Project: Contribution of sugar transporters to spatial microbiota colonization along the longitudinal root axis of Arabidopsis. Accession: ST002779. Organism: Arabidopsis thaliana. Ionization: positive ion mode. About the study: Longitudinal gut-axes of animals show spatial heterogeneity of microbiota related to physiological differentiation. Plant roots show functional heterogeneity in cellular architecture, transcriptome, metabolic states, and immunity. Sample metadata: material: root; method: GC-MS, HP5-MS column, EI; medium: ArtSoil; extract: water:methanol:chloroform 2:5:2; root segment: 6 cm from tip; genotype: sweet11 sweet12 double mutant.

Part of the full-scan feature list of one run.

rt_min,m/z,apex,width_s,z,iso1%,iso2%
5.12,89.0,6.9e3,2,-,-,-
5.12,160.0,3.6e3,1,-,-,-
5.12,144.0,1.8e3,2,-,-,-
5.12,102.0,4.0e3,2,-,-,-
5.12,161.0,1.6e3,2,-,-,-
5.13,132.0,9.3e3,2,-,-,-
5.13,81.0,7.6e3,2,-,-,-
5.13,99.0,6.5e3,1,-,-,-
5.13,71.1,5.9e3,2,-,-,-
5.13,115.0,5.9e3,2,-,-,-
5.13,121.0,4.5e3,2,-,-,-
5.13,138.9,3.5e3,1,-,-,-
5.13,113.0,2.8e3,2,-,-,-
5.13,122.9,2.1e3,2,-,-,-
5.13,129.0,2.0e3,2,-,-,-
5.13,158.0,1.4e3,2,-,-,-
5.13,157.0,6.5e3,1,-,-,-
5.13,141.0,6.5e3,1,-,-,-
5.13,96.9,4.3e3,2,-,-,-
5.13,96.3,3.7e3,1,-,-,-
5.13,124.9,1.5e3,2,-,-,-
5.13,175.0,1.3e3,1,-,-,-
5.14,237.0,1.6e3,1,1,27,-
5.17,89.0,6.5e3,2,-,-,-
5.17,129.0,1.8e3,2,-,-,-
5.17,158.9,3.1e3,1,-,-,-
5.18,142.0,1.4e3,1,-,-,-
5.20,235.0,1.7e3,1,1,27,-
5.20,221.0,3.1e3,1,1,27,-
5.22,92.0,2.4e3,2,-,-,-
5.22,223.0,1.8e3,1,1,26,17
5.23,173.1,3.3e3,1,-,-,-
5.24,129.0,1.5e3,2,-,-,-
5.25,178.0,1.5e3,1,-,-,-
5.25,66.9,2.1e3,3,-,-,-
5.27,146.1,6.6e3,6,-,-,-
5.27,129.0,1.2e3,1,-,-,-
5.30,189.0,3.3e3,1,1,22,-
5.30,204.0,6.7e3,1,1,21,13
5.31,129.0,1.8e3,1,-,-,-
5.31,116.0,3.3e3,2,-,-,-
5.31,100.0,7.2e3,2,-,-,-
5.31,97.0,4.6e3,2,-,-,-
5.31,112.0,3.9e3,1,-,-,-
5.31,198.0,2.9e3,2,-,-,-
5.31,92.0,2.9e3,2,-,-,-
5.31,228.0,1.7e3,2,-,-,-
5.32,220.0,3.0e3,1,-,-,-
5.32,62.0,1.9e3,2,-,-,-
5.35,125.0,8.2e3,1,-,-,-
5.35,61.0,5.9e3,2,-,-,-
5.35,105.0,5.7e3,3,-,-,-
5.35,102.0,2.9e3,2,-,-,-
5.35,121.0,1.6e3,2,-,-,-
5.35,122.0,1.4e3,1,-,-,-
5.35,170.0,1.2e3,2,-,-,-
5.35,156.0,8.7e3,1,-,-,-
5.35,137.0,7.1e3,1,1,14,-
5.35,96.0,6.7e3,2,-,-,-
5.35,87.0,5.8e3,2,-,-,-
5.35,124.0,4.0e3,1,-,-,-
5.35,231.0,3.7e3,2,1,19,-
5.35,111.0,2.5e3,2,-,-,-
5.35,181.0,2.4e3,1,-,-,-
5.35,82.9,1.7e3,2,-,-,-
5.35,114.0,1.7e3,2,-,-,-
5.35,94.0,1.5e3,2,-,-,-
5.35,117.0,7.0e3,3,-,-,-
5.35,121.1,1.9e3,2,-,-,-
5.36,228.0,1.8e3,1,-,-,-
5.37,101.0,4.0e3,9,-,-,-
5.37,115.0,3.6e3,4,-,-,-
5.37,66.9,3.0e3,5,-,-,-
5.39,251.0,3.2e3,2,-,-,-
5.39,267.0,2.6e3,1,-,-,-
5.39,125.0,1.8e3,2,-,-,-
5.39,285.0,1.6e3,1,-,-,-
5.39,178.9,1.6e3,1,-,-,-
5.40,248.9,7.1e3,1,1,26,-
5.40,175.0,6.0e3,2,-,-,-
5.40,159.1,5.1e3,2,-,-,-
5.40,189.0,4.1e3,1,-,-,-
5.40,266.0,3.6e3,1,-,-,-
5.40,140.0,2.8e3,1,-,-,-
5.40,177.0,2.7e3,1,-,-,-
5.40,175.9,1.7e3,2,-,-,-
5.40,173.9,1.6e3,2,-,-,-
5.40,160.9,1.6e3,1,-,-,-
5.40,190.0,1.3e3,1,-,-,-
5.40,262.1,5.6e3,1,-,-,-
5.40,160.0,4.9e3,2,-,-,-
5.43,146.1,5.1e3,2,-,-,-
5.43,93.0,5.0e3,1,-,-,-
5.43,216.0,7.9e3,1,1,17,6
5.43,197.9,1.3e3,1,-,-,-
5.44,99.0,2.2e3,2,-,-,-
5.44,144.0,3.3e3,8,-,-,-
5.46,89.0,8.1e3,1,-,-,-
5.46,119.0,3.9e3,2,-,-,-
5.47,129.0,1.4e3,10,-,-,-
5.48,121.0,1.4e3,2,-,-,-
5.50,146.1,4.6e3,4,-,-,-
5.51,170.0,2.1e3,1,-,-,-
5.51,111.0,1.7e3,1,-,-,-
5.51,124.9,1.4e3,1,-,-,-
5.51,161.0,1.3e3,2,-,-,-
5.51,81.0,9.1e3,1,1,12,-
5.51,142.0,1.3e3,2,-,-,-
5.52,235.1,3.5e3,1,-,-,-
5.53,117.0,7.3e3,2,-,-,-
5.55,85.0,1.9e3,4,-,-,-
5.55,128.0,7.4e3,1,-,-,-
5.55,129.0,1.8e3,3,-,-,-
5.56,83.0,2.3e3,3,-,-,-
5.57,251.0,1.4e3,1,-,-,-
5.57,146.1,3.6e3,3,-,-,-
5.59,95.0,1.5e3,2,-,-,-
5.61,84.1,3.1e3,3,-,-,-
5.62,146.1,3.5e3,2,-,-,-
5.62,192.9,2.1e3,2,-,-,-
5.62,157.0,1.2e3,2,-,-,-
5.62,124.8,1.2e3,1,-,-,-
5.63,265.0,5.1e3,1,1,25,25
5.63,248.9,3.3e3,1,1,29,-
5.63,250.9,1.4e3,1,1,25,-
5.63,204.9,1.3e3,1,-,-,-
5.66,104.0,8.6e3,1,-,-,-
5.66,89.0,7.2e3,1,-,-,-
5.66,119.0,4.7e3,2,-,-,-
5.66,146.1,3.5e3,1,-,-,-
5.66,204.0,1.3e3,1,-,-,-
5.69,146.1,3.8e3,6,-,-,-
5.71,160.0,2.2e3,1,-,-,-
5.72,137.0,2.3e3,2,-,-,-
5.73,167.0,4.7e3,1,1,19,14
5.73,155.0,3.9e3,2,1,16,16
5.73,163.0,3.8e3,1,-,-,-
5.73,220.0,3.0e3,1,-,-,-
5.73,212.0,2.6e3,1,1,24,-
5.73,274.0,2.3e3,1,1,26,-
5.75,84.0,1.4e3,2,-,-,-
5.75,113.0,2.5e3,2,-,-,-
5.76,176.9,1.2e3,2,-,-,-
5.78,112.0,1.3e3,2,-,-,-
5.79,99.1,4.6e3,2,-,-,-
5.79,98.1,4.0e3,2,-,-,-
5.79,129.1,3.3e3,1,-,-,-
5.79,71.0,3.3e3,2,-,-,-
5.79,83.1,2.1e3,2,-,-,-
5.79,87.0,4.0e3,2,-,-,-
5.82,251.0,3.6e3,1,-,-,-
5.82,190.0,1.5e3,2,-,-,-
5.82,162.9,1.2e3,2,-,-,-
5.84,136.0,6.2e3,2,-,-,-
5.84,151.0,2.4e3,2,-,-,-
5.84,150.0,4.6e3,2,-,-,-
5.84,137.0,1.2e3,1,-,-,-
5.84,160.1,4.4e3,1,-,-,-
5.85,86.1,5.7e3,2,-,-,-
5.85,142.0,1.9e3,2,-,-,-
5.85,116.0,1.6e3,4,-,-,-
5.86,115.0,2.8e3,2,-,-,-
5.86,129.0,2.0e3,2,-,-,-
5.86,219.1,2.7e3,1,-,-,-
5.88,179.0,1.6e3,1,-,-,-
5.92,197.0,4.3e3,1,1,14,-
5.92,241.0,3.4e3,1,-,-,-
5.92,120.0,3.0e3,1,-,-,-
5.92,138.0,1.7e3,1,-,-,-
5.92,95.0,1.6e3,2,-,-,-
5.92,64.9,1.6e3,2,-,-,-
5.92,85.0,1.4e3,2,-,-,-
5.93,122.0,9.4e3,1,1,13,13
5.93,136.0,7.1e3,1,-,-,-
5.93,97.0,3.7e3,2,-,-,-
5.93,137.0,2.9e3,1,-,-,-
5.93,83.0,2.0e3,2,-,-,-
5.93,98.0,1.8e3,2,-,-,-
5.93,140.0,1.5e3,2,-,-,-
5.93,181.1,5.6e3,2,1,13,-
5.93,112.0,2.4e3,2,-,-,-
5.93,92.0,1.8e3,2,-,-,-
5.93,139.0,1.8e3,2,-,-,-
5.93,84.0,1.4e3,2,-,-,-
5.95,249.0,1.8e3,2,1,21,-
5.96,193.0,5.9e3,1,1,18,7
5.96,189.0,4.1e3,1,-,-,-
5.96,263.0,3.0e3,1,-,-,-
5.96,176.9,2.9e3,1,-,-,-
5.96,205.0,1.7e3,1,-,-,-
5.96,211.0,1.6e3,1,-,-,-
5.96,203.0,1.5e3,1,-,-,-
5.96,189.9,1.3e3,2,-,-,-
5.96,279.0,8.1e3,1,-,-,-
5.96,247.0,4.5e3,1,-,-,-
5.96,280.0,2.8e3,1,-,-,-
5.96,265.0,2.2e3,2,-,-,-
5.96,247.9,1.5e3,1,-,-,-
5.97,154.0,3.9e3,1,-,-,-
5.98,154.9,1.4e3,2,-,-,-
